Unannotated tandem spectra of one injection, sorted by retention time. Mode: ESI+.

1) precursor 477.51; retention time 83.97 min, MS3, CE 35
418.317,1.00;
417.342,0.12;
282.348,0.04;
163.326,0.02;
177.023,0.02

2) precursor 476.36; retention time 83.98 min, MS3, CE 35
417.213,1.00;
418.310,0.28;
180.812,0.12;
281.395,0.05

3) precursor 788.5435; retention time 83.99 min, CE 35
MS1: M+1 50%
603.500,1.00

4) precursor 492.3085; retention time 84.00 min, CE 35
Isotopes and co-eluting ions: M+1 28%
476.385,1.00;
183.994,0.17;
475.286,0.06;
338.405,0.03

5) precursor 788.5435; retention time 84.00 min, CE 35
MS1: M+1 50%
604.527,1.00;
603.590,0.38

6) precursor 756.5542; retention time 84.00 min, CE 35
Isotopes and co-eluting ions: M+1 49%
635.725,1.00;
738.512,0.60;
615.597,0.57;
614.773,0.55;
598.623,0.49;
295.733,0.33;
605.309,0.32;
565.119,0.30;
391.068,0.24;
322.246,0.23;
518.622,0.20;
696.284,0.20;
496.113,0.18;
739.229,0.18

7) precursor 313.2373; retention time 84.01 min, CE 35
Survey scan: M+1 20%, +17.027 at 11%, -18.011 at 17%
295.257,1.00;
277.266,0.07

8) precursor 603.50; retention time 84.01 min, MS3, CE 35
265.311,1.00;
529.544,0.64;
263.265,0.59;
247.310,0.58;
319.308,0.36;
201.281,0.33;
553.659,0.17;
431.709,0.13;
283.373,0.12;
279.388,0.12;
235.199,0.12;
255.172,0.11;
335.324,0.10;
271.511,0.06

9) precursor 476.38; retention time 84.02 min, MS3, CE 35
417.298,1.00;
162.797,0.05;
181.026,0.05;
281.112,0.03

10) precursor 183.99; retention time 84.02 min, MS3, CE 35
85.971,1.00;
124.936,0.46;
59.859,0.25;
158.676,0.08

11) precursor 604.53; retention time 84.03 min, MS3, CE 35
266.425,1.00;
459.243,0.50;
384.844,0.33;
267.322,0.31;
263.156,0.29;
323.354,0.28;
568.443,0.27;
321.243,0.25;
216.177,0.23;
248.306,0.21;
265.373,0.16;
246.460,0.16;
388.689,0.15;
342.379,0.15

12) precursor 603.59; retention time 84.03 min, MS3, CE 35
265.212,1.00;
319.435,0.84;
263.284,0.73;
273.050,0.28;
339.247,0.26;
469.546,0.20;
472.679,0.11;
247.385,0.11;
227.358,0.11;
245.023,0.09;
340.889,0.08;
530.182,0.08;
267.075,0.07;
261.083,0.07

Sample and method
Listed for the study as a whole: food metagenome, blank sample
Acquired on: LTQ-FT (Thermo Fisher Scientific)
This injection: food: Bread; organism: food metagenome
Project: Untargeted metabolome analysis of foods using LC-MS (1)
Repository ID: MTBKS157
